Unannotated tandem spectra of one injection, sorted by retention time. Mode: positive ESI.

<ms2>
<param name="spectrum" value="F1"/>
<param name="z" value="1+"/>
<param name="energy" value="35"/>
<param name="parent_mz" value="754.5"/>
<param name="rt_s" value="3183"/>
<moz>500.4 574.6 736.6 592.7 510.5 501.5 528.4 597.6 737.7 575.6 593.7 467.5 482.5 669.6</moz>
<abundance>100 49 31 25 19 15 14 12 8 8 6 4 4 3</abundance>
</ms2>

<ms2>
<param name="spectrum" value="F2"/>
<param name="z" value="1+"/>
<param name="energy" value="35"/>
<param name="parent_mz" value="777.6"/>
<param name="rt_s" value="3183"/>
<moz>715.5 733.4 621.6 760.5 697.4 619.7 719.5 263.0 657.4 639.6 345.5 477.3 651.5 579.1</moz>
<abundance>100 49 46 41 35 18 18 17 17 12 11 11 10 10</abundance>
</ms2>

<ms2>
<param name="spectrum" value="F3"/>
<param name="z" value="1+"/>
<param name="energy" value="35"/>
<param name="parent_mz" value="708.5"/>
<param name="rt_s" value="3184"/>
<moz>663.4 607.3</moz>
<abundance>100 13</abundance>
</ms2>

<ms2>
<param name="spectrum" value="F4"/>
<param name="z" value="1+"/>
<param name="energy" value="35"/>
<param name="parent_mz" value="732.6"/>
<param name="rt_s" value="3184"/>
<moz>570.5 552.5</moz>
<abundance>100 3</abundance>
</ms2>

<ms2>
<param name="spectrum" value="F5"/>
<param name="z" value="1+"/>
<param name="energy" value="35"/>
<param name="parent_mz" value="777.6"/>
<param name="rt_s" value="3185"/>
<moz>731.9 759.2 714.4 732.7 695.9 590.6 675.8 717.7 636.8 519.5 575.5 704.0 760.1 713.7</moz>
<abundance>100 88 68 58 41 41 35 35 33 27 27 24 23 22</abundance>
</ms2>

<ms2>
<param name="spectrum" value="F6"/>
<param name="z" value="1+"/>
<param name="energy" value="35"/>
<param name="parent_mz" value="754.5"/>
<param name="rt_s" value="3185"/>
<moz>500.4 574.6 736.7 592.5 510.5 501.5 528.5 597.6 467.4 593.6 482.4 575.6 737.6 691.4</moz>
<abundance>100 49 24 24 15 15 14 9 7 7 7 6 5 3</abundance>
</ms2>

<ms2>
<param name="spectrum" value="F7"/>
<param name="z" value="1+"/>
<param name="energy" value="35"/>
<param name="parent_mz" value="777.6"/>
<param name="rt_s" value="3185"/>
<moz>715.7 697.3 715.0 733.5 760.5 719.4 495.3 550.8 522.5 282.3 700.3 698.2 369.6 666.5</moz>
<abundance>100 76 57 53 52 43 24 23 20 16 16 15 15 15</abundance>
</ms2>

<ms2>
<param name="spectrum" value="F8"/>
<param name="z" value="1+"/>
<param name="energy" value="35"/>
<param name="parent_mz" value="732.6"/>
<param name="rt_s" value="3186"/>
<moz>570.4 571.4 621.5 669.4 651.5 453.4 521.5 652.6 552.4 553.5 527.4 597.2 715.5 687.5</moz>
<abundance>100 40 23 16 7 6 6 6 5 4 4 4 3 3</abundance>
</ms2>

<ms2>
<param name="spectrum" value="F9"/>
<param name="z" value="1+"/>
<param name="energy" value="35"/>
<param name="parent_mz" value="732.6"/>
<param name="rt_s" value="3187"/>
<moz>570.4</moz>
<abundance>100</abundance>
</ms2>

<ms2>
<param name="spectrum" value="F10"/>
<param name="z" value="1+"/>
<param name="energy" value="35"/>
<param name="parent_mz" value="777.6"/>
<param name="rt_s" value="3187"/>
<moz>696.6 714.2 731.9 688.8 759.8 570.5 589.5 585.6 671.4 661.7 523.5 603.7 462.5 522.3</moz>
<abundance>100 95 77 46 44 41 40 39 35 34 34 27 26 25</abundance>
</ms2>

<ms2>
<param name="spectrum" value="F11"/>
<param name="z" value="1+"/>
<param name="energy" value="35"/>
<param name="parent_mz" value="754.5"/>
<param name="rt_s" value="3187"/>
<moz>500.4 574.5 592.6 510.4 528.4 736.7 501.5 575.7 737.8 467.4 597.6 593.5 482.5 305.3</moz>
<abundance>100 48 25 22 20 18 14 13 7 6 5 5 5 4</abundance>
</ms2>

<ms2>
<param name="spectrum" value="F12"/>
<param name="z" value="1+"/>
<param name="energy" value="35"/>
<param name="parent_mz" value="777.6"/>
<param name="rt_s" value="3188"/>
<moz>697.4 715.7 733.6 719.3 732.7 760.9 506.5 621.5 601.5 698.0 669.8 734.8 661.0 681.6</moz>
<abundance>100 79 28 23 20 19 18 15 14 13 13 13 12 11</abundance>
</ms2>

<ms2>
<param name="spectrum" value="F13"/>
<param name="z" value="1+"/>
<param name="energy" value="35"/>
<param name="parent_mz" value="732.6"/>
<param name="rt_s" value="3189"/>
<moz>570.4</moz>
<abundance>100</abundance>
</ms2>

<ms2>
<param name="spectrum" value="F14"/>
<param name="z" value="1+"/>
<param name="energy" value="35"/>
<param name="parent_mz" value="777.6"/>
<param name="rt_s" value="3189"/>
<moz>759.5 731.8 714.2 325.3 695.8 448.3 447.5 377.4 732.8 647.3 617.6 516.4 690.7 331.5</moz>
<abundance>100 98 92 66 48 48 45 39 36 35 35 30 27 27</abundance>
</ms2>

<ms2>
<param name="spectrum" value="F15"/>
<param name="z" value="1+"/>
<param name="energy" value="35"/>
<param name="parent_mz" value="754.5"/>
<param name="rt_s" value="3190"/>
<moz>500.4 574.6 592.6 736.7 510.4 528.5 501.4 575.7 597.6 737.6 467.5 593.6 482.4 511.5</moz>
<abundance>100 55 32 24 19 18 15 14 8 7 6 6 5 5</abundance>
</ms2>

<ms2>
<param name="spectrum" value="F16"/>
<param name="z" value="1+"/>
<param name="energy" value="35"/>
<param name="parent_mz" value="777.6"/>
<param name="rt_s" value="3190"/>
<moz>715.5 697.4 719.5 733.6 609.5 651.6 760.6 489.1 679.2 448.5 449.3 617.6 718.2 605.4</moz>
<abundance>100 74 46 39 34 33 28 28 25 22 21 20 19 19</abundance>
</ms2>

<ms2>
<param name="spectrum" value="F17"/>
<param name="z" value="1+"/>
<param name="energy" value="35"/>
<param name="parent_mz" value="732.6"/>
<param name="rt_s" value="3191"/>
<moz>570.4</moz>
<abundance>100</abundance>
</ms2>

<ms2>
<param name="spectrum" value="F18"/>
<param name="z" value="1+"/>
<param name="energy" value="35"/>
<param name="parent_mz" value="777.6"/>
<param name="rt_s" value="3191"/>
<moz>732.5 759.5 714.4 717.8 561.4 609.7 731.6 635.5 499.4 630.8 622.3 522.6 523.6 515.4</moz>
<abundance>100 84 82 69 62 56 46 43 42 40 39 38 38 37</abundance>
</ms2>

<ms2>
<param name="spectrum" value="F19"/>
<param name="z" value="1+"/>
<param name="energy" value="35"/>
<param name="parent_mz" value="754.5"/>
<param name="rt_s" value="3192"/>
<moz>500.4 574.5 736.6 592.6 510.4 501.4 528.5 575.6 593.6 482.4 467.4 305.3 690.7 737.5</moz>
<abundance>100 57 33 29 19 18 12 10 7 6 5 5 4 4</abundance>
</ms2>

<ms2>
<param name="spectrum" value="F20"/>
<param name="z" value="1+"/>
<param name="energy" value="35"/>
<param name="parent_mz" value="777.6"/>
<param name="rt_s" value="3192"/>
<moz>715.4 697.5 719.0 733.5 589.6 760.7 744.7 559.6 465.7 714.7 381.6 483.5 421.5 684.6</moz>
<abundance>100 33 22 20 13 11 11 10 9 9 8 8 7 7</abundance>
</ms2>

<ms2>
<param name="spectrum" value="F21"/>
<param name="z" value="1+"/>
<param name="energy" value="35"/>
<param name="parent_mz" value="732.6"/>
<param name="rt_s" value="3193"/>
<moz>570.4</moz>
<abundance>100</abundance>
</ms2>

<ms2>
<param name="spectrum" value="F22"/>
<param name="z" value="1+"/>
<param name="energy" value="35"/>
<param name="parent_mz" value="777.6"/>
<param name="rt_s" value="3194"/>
<moz>732.6 714.2 672.8 729.4 700.6 759.5 401.2 696.6 677.9 750.7 586.2 483.5 459.7 497.9</moz>
<abundance>100 43 42 30 29 28 27 26 25 22 22 19 19 19</abundance>
</ms2>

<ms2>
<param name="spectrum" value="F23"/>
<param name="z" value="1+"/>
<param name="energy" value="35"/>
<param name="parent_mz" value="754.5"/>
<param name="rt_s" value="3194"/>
<moz>500.5 574.6 592.5 736.6 528.5 510.5 501.5 737.7 575.6 511.5 305.2 597.4 529.4 467.4</moz>
<abundance>100 47 31 28 20 16 13 8 8 6 6 5 5 4</abundance>
</ms2>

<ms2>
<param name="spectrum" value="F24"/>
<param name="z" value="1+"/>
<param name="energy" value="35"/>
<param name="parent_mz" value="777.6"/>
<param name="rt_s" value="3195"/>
<moz>715.8 733.6 697.6 598.6 675.6 715.1 719.2 617.6 704.7 233.2 744.8 760.4 648.1 596.7</moz>
<abundance>100 67 58 54 52 39 34 32 31 26 26 26 24 23</abundance>
</ms2>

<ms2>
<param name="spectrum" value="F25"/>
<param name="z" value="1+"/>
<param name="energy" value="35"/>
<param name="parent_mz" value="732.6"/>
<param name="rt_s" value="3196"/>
<moz>570.4</moz>
<abundance>100</abundance>
</ms2>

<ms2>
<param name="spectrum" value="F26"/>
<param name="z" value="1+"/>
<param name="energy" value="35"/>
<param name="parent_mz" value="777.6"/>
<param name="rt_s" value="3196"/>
<moz>713.7 732.5 394.5 714.6 731.9 647.5 759.3 655.6 645.7 335.8 483.6 458.6 489.5 696.3</moz>
<abundance>100 96 94 90 83 59 58 52 51 49 47 43 42 37</abundance>
</ms2>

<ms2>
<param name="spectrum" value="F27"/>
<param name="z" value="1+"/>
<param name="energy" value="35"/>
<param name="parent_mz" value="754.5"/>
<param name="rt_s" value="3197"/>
<moz>500.4 574.6 592.6 736.6 510.5 528.6 501.4 575.7 737.8 482.5 483.5 597.5 593.7 305.4</moz>
<abundance>100 48 32 25 17 16 12 10 7 5 4 4 4 3</abundance>
</ms2>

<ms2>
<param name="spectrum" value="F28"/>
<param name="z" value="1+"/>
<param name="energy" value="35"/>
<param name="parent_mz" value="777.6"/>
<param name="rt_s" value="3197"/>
<moz>714.9 733.7 715.5 697.7 700.6 564.1 704.6 621.9 505.3 662.3 561.3 692.2 734.6 611.5</moz>
<abundance>100 94 91 88 49 41 39 37 32 29 27 26 25 25</abundance>
</ms2>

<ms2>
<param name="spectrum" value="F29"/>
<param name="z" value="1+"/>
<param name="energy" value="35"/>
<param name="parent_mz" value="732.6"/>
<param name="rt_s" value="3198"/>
<moz>570.4</moz>
<abundance>100</abundance>
</ms2>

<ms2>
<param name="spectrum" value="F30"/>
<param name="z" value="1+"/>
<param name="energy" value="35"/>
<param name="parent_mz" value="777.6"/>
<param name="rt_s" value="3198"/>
<moz>732.4 731.7 714.5 759.2 498.5 424.5 696.6 717.4 521.5 691.5 319.2 529.7 605.5 759.9</moz>
<abundance>100 96 93 72 61 47 29 25 25 25 25 25 23 22</abundance>
</ms2>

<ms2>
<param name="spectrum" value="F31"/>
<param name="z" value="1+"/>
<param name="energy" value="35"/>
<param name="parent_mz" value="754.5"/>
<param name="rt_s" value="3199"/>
<moz>500.4 574.6 592.6 736.6 510.5 528.4 501.5 575.7 737.6 482.4 597.5 483.5 593.8 467.4</moz>
<abundance>100 51 33 33 24 15 12 10 7 6 6 5 5 5</abundance>
</ms2>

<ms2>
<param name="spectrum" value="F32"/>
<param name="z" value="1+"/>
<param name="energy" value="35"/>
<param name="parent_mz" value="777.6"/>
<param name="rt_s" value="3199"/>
<moz>715.4 733.1 716.0 696.7 659.6 707.8 733.8 620.9 593.7 743.8 461.3 283.4 760.8 697.4</moz>
<abundance>100 34 19 14 12 12 11 11 11 11 10 10 10 10</abundance>
</ms2>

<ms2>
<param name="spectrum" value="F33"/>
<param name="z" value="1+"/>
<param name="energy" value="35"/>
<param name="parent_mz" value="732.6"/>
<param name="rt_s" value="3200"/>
<moz>570.4</moz>
<abundance>100</abundance>
</ms2>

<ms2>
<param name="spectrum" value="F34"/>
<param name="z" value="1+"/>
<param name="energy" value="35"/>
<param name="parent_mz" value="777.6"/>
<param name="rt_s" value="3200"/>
<moz>759.5 439.2 777.6 732.2 713.4 696.0 615.7 714.5 634.5 741.3 696.7 396.2 677.6 475.7</moz>
<abundance>100 49 47 46 46 38 37 35 34 28 28 27 26 25</abundance>
</ms2>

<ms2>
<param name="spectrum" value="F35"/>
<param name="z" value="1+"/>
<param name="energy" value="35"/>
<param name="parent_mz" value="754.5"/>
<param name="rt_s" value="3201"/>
<moz>500.5 574.6 592.6 736.6 510.4 528.5 501.4 575.6 737.7 593.6 467.4 305.4 483.5 708.3</moz>
<abundance>100 50 26 26 18 17 13 9 8 6 6 5 5 4</abundance>
</ms2>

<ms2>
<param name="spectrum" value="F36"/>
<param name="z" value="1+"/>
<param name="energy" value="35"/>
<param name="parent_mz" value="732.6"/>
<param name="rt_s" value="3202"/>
<moz>570.4</moz>
<abundance>100</abundance>
</ms2>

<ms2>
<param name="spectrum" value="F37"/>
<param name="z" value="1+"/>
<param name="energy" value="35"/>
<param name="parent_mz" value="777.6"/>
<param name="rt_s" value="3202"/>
<moz>759.6 731.7 732.4 714.4 696.8 371.5 598.1 251.2 602.6 719.6 591.3 612.8 523.3 558.3</moz>
<abundance>100 93 90 88 60 38 38 29 26 25 24 23 21 20</abundance>
</ms2>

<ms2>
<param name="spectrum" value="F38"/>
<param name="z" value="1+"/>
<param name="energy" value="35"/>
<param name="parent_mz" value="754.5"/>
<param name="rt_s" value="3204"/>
<moz>500.4 574.6 592.6 736.6 510.5 528.4 501.4 575.7 737.6 467.5 482.4 690.9 305.3 593.6</moz>
<abundance>100 51 36 30 20 15 12 10 7 7 6 6 6 5</abundance>
</ms2>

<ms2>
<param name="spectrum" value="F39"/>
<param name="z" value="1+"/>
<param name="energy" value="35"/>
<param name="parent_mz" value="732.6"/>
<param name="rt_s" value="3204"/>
<moz>570.4</moz>
<abundance>100</abundance>
</ms2>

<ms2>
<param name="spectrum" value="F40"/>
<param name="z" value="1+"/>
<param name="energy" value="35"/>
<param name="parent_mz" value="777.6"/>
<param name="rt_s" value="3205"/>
<moz>732.1 523.3 760.0 714.1 435.4 461.6 547.0 591.5 633.4 646.4 589.3 367.2 615.8 703.7</moz>
<abundance>100 46 43 39 37 37 35 30 30 28 27 27 24 24</abundance>
</ms2>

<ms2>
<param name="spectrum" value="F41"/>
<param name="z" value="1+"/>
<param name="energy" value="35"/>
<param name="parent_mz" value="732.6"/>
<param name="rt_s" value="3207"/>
<moz>570.4</moz>
<abundance>100</abundance>
</ms2>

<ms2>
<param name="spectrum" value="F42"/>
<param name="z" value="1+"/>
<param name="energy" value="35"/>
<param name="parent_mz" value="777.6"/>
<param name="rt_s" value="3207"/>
<moz>714.3 759.3 732.1 696.7 570.6 717.8 522.5 517.4 664.2 723.4 614.9 590.5 347.4 615.6</moz>
<abundance>100 89 59 46 35 25 24 24 21 20 19 18 17 15</abundance>
</ms2>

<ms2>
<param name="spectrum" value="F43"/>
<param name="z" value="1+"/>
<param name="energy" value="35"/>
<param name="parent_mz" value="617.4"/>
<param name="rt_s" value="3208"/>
<moz>599.4 598.5 524.5 525.5 221.2 431.5 523.6 580.5 542.7 335.4 506.6 391.5 559.5 299.6</moz>
<abundance>100 95 42 26 14 14 12 10 8 7 7 7 6 6</abundance>
</ms2>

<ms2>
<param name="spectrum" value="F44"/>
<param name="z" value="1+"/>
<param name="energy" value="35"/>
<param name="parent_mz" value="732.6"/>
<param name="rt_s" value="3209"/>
<moz>570.4</moz>
<abundance>100</abundance>
</ms2>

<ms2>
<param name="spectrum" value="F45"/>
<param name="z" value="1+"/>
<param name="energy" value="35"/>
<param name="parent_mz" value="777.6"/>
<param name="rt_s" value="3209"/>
<moz>731.9 615.6 714.2 713.4 759.6 663.6 591.9 695.7 631.6 549.3 732.6 657.8 717.5 516.6</moz>
<abundance>100 57 52 50 49 48 32 29 28 27 26 25 23 21</abundance>
</ms2>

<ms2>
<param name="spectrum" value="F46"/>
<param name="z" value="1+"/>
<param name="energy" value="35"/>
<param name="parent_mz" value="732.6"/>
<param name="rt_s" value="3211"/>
<moz>570.4</moz>
<abundance>100</abundance>
</ms2>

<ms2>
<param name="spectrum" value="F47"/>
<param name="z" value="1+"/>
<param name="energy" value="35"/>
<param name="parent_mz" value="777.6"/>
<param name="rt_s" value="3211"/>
<moz>714.6 615.7 450.4 732.5 653.7 441.1 427.5 741.7 271.2 455.5 713.7 696.8 604.2 522.4</moz>
<abundance>100 57 46 32 29 27 24 24 23 22 22 21 20 20</abundance>
</ms2>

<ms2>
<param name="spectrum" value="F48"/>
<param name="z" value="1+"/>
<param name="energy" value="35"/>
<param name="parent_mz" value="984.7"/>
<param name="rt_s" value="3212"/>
<moz>615.5 597.6 337.4 335.3 523.5</moz>
<abundance>100 32 8 7 4</abundance>
</ms2>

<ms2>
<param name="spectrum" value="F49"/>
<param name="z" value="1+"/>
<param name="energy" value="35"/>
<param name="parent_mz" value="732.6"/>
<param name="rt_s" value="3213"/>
<moz>570.4</moz>
<abundance>100</abundance>
</ms2>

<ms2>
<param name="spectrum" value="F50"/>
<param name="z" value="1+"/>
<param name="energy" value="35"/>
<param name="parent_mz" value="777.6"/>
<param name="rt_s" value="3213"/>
<moz>759.4 732.5 731.6 713.3 715.0 714.0 570.6 633.7 695.9 745.3 696.5 361.3 755.8 520.9</moz>
<abundance>100 77 62 57 56 47 42 42 32 31 29 27 25 25</abundance>
</ms2>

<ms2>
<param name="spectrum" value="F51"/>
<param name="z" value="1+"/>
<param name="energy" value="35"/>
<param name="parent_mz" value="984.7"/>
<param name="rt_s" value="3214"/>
<moz>615.5 597.5 335.4 337.3 523.6 541.6 505.5</moz>
<abundance>100 31 9 9 7 3 3</abundance>
</ms2>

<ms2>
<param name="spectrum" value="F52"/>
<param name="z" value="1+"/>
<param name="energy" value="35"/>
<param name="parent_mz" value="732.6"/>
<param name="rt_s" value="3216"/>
<moz>570.4</moz>
<abundance>100</abundance>
</ms2>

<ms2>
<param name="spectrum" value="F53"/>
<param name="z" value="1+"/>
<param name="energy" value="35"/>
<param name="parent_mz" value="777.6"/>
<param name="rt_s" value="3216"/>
<moz>615.5 741.3 720.6 713.6 732.2 759.8 533.4 597.0 733.7 571.7 436.6 483.0 696.3 521.5</moz>
<abundance>100 90 80 72 71 67 65 59 58 56 52 40 39 38</abundance>
</ms2>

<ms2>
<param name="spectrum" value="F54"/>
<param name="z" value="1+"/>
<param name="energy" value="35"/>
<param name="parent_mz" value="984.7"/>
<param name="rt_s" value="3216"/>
<moz>615.5 597.6 337.3 335.2 523.6 541.6 505.6</moz>
<abundance>100 27 10 9 5 4 3</abundance>
</ms2>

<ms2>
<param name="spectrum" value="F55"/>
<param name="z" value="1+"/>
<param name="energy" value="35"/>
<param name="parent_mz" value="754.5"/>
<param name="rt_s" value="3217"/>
<moz>500.4 574.6 592.8 528.5 736.5 510.4 501.5 575.6 737.6 597.5 482.4 467.5 305.4 673.3</moz>
<abundance>100 44 22 18 18 15 13 8 8 7 6 5 4 4</abundance>
</ms2>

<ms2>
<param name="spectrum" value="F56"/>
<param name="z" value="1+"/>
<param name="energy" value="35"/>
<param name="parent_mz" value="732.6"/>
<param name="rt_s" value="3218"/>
<moz>570.4</moz>
<abundance>100</abundance>
</ms2>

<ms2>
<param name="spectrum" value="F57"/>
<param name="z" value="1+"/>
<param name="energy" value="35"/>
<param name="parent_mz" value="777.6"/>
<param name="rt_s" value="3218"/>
<moz>759.5 713.8 717.3 732.4 615.8 731.2 696.4 714.6 741.3 524.9 620.8 424.3 583.5 741.9</moz>
<abundance>100 64 40 40 36 29 28 27 25 22 22 18 15 15</abundance>
</ms2>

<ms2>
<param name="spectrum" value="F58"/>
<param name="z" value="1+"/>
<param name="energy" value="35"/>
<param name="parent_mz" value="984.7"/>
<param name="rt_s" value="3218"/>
<moz>615.5 597.6 335.3 337.4 523.5 541.6</moz>
<abundance>100 27 9 8 5 3</abundance>
</ms2>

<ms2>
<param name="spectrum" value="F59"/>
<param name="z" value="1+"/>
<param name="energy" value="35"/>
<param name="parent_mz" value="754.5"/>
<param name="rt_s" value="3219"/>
<moz>500.4 574.6 736.7 592.6 510.5 528.4 597.7 501.5 575.6 482.4 467.5 593.7 511.5 737.8</moz>
<abundance>100 45 33 28 20 16 15 14 13 7 7 6 6 5</abundance>
</ms2>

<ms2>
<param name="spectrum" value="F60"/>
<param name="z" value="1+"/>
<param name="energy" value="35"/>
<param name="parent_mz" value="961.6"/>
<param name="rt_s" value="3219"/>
<moz>681.4 683.5 799.6 519.4 682.5 521.5</moz>
<abundance>100 60 10 7 5 4</abundance>
</ms2>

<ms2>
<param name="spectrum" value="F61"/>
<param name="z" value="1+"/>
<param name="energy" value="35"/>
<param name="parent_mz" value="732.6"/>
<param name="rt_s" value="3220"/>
<moz>570.4</moz>
<abundance>100</abundance>
</ms2>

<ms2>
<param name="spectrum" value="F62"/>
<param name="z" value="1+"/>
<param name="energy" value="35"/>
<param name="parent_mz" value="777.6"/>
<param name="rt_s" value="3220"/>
<moz>731.8 759.7 714.2 505.6 547.6 587.4 575.6 732.6 618.8 629.7 686.0 477.4 591.5 388.7</moz>
<abundance>100 96 52 45 33 30 30 28 28 26 24 22 22 21</abundance>
</ms2>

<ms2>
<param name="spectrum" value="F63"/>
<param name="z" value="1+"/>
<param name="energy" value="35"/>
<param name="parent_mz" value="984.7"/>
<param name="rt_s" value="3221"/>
<moz>615.6 597.6 337.4 335.4 523.6 541.6</moz>
<abundance>100 24 12 10 4 3</abundance>
</ms2>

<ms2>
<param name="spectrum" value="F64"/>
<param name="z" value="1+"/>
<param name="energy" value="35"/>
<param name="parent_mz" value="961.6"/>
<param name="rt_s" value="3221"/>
<moz>681.4 683.4 799.6 519.5 521.5</moz>
<abundance>100 58 10 7 4</abundance>
</ms2>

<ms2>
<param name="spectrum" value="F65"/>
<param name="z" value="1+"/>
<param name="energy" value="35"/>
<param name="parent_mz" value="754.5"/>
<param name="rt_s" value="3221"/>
<moz>500.4 574.6 592.6 736.6 510.4 528.4 597.6 501.5 575.7 737.7 691.3 467.5 690.4 593.6</moz>
<abundance>100 43 33 30 22 14 12 11 8 6 6 6 5 4</abundance>
</ms2>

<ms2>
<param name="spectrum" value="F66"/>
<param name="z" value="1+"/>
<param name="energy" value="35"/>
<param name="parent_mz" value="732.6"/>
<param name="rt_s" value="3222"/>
<moz>570.4</moz>
<abundance>100</abundance>
</ms2>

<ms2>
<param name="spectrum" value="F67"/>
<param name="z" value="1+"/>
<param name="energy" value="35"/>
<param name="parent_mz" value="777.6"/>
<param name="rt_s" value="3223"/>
<moz>759.7 615.8 731.6 713.2 714.8 714.1 696.9 758.9 577.0 741.6 483.6 437.4 492.5 695.8</moz>
<abundance>100 64 57 56 52 47 35 34 33 33 32 31 30 30</abundance>
</ms2>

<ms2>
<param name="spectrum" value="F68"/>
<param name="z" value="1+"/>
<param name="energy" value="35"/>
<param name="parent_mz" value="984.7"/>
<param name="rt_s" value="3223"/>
<moz>615.5 597.5 337.4 335.5 523.7</moz>
<abundance>100 26 9 5 4</abundance>
</ms2>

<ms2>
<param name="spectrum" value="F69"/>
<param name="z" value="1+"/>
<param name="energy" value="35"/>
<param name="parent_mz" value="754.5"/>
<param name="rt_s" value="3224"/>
<moz>500.4 574.5 736.6 592.6 510.5 528.5 597.5 501.4 575.6 737.7 593.6 467.5 482.5 691.3</moz>
<abundance>100 47 26 23 19 16 12 11 10 9 6 6 5 5</abundance>
</ms2>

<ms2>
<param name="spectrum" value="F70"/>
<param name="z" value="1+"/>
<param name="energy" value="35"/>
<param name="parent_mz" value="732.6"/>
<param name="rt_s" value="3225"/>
<moz>570.4 669.4 651.5 552.5 668.6 574.4</moz>
<abundance>100 11 9 5 5 4</abundance>
</ms2>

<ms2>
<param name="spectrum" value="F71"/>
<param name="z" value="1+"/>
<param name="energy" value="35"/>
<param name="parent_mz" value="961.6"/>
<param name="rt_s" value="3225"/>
<moz>681.4 683.5 799.6 519.4 521.4 682.4</moz>
<abundance>100 54 9 7 5 4</abundance>
</ms2>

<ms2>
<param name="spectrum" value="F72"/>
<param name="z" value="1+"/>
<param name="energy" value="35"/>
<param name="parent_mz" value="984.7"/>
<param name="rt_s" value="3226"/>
<moz>615.5 597.5 335.4 337.4 523.7</moz>
<abundance>100 21 10 7 4</abundance>
</ms2>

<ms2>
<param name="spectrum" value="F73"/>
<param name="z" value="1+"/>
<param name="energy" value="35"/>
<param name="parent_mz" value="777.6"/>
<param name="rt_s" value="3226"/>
<moz>731.8 759.6 714.4 547.5 690.4 719.7 623.4 576.5 685.3 615.7 559.7 424.3 682.3 281.2</moz>
<abundance>100 86 83 44 38 38 37 36 30 29 28 26 26 26</abundance>
</ms2>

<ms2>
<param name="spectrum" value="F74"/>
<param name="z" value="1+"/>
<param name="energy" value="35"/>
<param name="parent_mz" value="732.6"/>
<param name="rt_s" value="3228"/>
<moz>570.4 669.4 651.5 668.6 574.7 552.5 686.9 713.8</moz>
<abundance>100 16 11 10 6 5 3 3</abundance>
</ms2>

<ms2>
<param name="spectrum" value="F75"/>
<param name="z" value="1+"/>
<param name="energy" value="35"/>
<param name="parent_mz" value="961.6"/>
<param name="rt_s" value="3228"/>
<moz>681.4 683.5 799.6 519.3 682.6 521.4</moz>
<abundance>100 55 9 7 6 4</abundance>
</ms2>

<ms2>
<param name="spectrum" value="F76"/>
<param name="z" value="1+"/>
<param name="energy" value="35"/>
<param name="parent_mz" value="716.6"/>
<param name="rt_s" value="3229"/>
<moz>653.4</moz>
<abundance>100</abundance>
</ms2>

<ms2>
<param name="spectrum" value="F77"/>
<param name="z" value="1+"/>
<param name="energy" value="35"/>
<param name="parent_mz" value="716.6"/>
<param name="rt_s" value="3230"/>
<moz>653.4</moz>
<abundance>100</abundance>
</ms2>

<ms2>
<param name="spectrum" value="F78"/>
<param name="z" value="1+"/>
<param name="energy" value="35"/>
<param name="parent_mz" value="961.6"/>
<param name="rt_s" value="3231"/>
<moz>681.4 683.5 799.6 682.7 519.5 521.5</moz>
<abundance>100 52 11 8 8 4</abundance>
</ms2>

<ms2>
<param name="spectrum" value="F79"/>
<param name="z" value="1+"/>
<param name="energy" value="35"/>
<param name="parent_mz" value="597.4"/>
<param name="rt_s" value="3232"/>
<moz>507.4 581.4 221.3 582.4 508.5 441.5 391.2 377.3 281.3 563.4 299.3 207.2 493.4 233.3</moz>
<abundance>100 50 27 19 17 8 8 7 7 7 6 6 6 5</abundance>
</ms2>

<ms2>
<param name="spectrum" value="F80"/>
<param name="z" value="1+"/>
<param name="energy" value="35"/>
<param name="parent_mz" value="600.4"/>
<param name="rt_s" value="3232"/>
<moz>507.4 581.5 582.4 508.5 221.2 563.5 391.4 377.4 441.4 525.5 209.2 365.3 419.4 233.3</moz>
<abundance>100 81 41 38 26 13 10 10 8 7 7 7 7 7</abundance>
</ms2>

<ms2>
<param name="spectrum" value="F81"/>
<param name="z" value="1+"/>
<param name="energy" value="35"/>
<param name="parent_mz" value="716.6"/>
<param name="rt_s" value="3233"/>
<moz>653.5 652.9</moz>
<abundance>100 10</abundance>
</ms2>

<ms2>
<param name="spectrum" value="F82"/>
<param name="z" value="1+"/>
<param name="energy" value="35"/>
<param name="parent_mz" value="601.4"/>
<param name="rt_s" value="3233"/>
<moz>583.4 509.4 508.4 582.4 221.2 521.4 353.4 565.5 564.5 237.2 379.3 420.4 392.4 378.3</moz>
<abundance>100 87 67 30 26 22 17 16 15 13 12 11 10 10</abundance>
</ms2>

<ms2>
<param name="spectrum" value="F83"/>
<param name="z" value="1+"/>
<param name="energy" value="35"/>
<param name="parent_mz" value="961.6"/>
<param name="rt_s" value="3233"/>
<moz>681.4 683.4 799.5 519.5 682.4 521.6 405.3 684.5</moz>
<abundance>100 57 11 7 7 4 4 3</abundance>
</ms2>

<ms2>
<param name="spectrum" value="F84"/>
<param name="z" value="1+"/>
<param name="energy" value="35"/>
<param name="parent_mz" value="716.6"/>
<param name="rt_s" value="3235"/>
<moz>653.5 652.9</moz>
<abundance>100 12</abundance>
</ms2>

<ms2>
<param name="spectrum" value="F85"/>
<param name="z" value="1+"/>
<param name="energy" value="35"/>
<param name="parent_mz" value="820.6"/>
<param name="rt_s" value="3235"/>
<moz>613.6 595.6 335.4 337.4 521.5 333.4 503.4 757.2 317.4 774.9</moz>
<abundance>100 27 27 8 8 6 5 4 3 3</abundance>
</ms2>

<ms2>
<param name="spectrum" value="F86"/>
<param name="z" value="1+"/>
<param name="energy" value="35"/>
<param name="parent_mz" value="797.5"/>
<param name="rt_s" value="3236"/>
<moz>519.4</moz>
<abundance>100</abundance>
</ms2>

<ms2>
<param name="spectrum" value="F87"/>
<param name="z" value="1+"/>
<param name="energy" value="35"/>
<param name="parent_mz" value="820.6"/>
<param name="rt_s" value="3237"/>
<moz>613.6 335.3 595.5 337.4 521.6 503.4 539.5 333.4 261.4</moz>
<abundance>100 27 25 9 7 5 4 4 4</abundance>
</ms2>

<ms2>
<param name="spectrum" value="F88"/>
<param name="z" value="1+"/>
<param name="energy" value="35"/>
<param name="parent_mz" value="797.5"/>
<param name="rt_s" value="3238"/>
<moz>519.4</moz>
<abundance>100</abundance>
</ms2>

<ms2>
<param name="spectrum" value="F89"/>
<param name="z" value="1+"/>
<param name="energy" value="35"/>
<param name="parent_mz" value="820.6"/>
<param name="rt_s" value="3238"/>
<moz>613.6 614.5 335.3 595.5 596.7 337.3 333.3 521.6 503.6 336.4 539.6 757.3 259.3 543.5</moz>
<abundance>100 38 34 28 13 10 8 8 7 6 6 4 4 4</abundance>
</ms2>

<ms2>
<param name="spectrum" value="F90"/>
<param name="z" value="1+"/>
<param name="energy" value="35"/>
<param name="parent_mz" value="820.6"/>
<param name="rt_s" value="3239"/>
<moz>613.5 595.5 335.3 337.4 521.5 539.6 503.6 333.4</moz>
<abundance>100 28 26 10 8 6 5 5</abundance>
</ms2>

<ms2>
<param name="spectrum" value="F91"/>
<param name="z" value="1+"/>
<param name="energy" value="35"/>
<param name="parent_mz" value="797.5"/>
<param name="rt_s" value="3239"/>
<moz>519.4</moz>
<abundance>100</abundance>
</ms2>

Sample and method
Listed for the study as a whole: Medicago truncatula, blank sample
Acquired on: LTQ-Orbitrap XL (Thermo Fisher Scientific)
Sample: organism: Medicago truncatula; tissue: shoot; treatment: Unlabeled; cultivar: Jemalong A17
Title: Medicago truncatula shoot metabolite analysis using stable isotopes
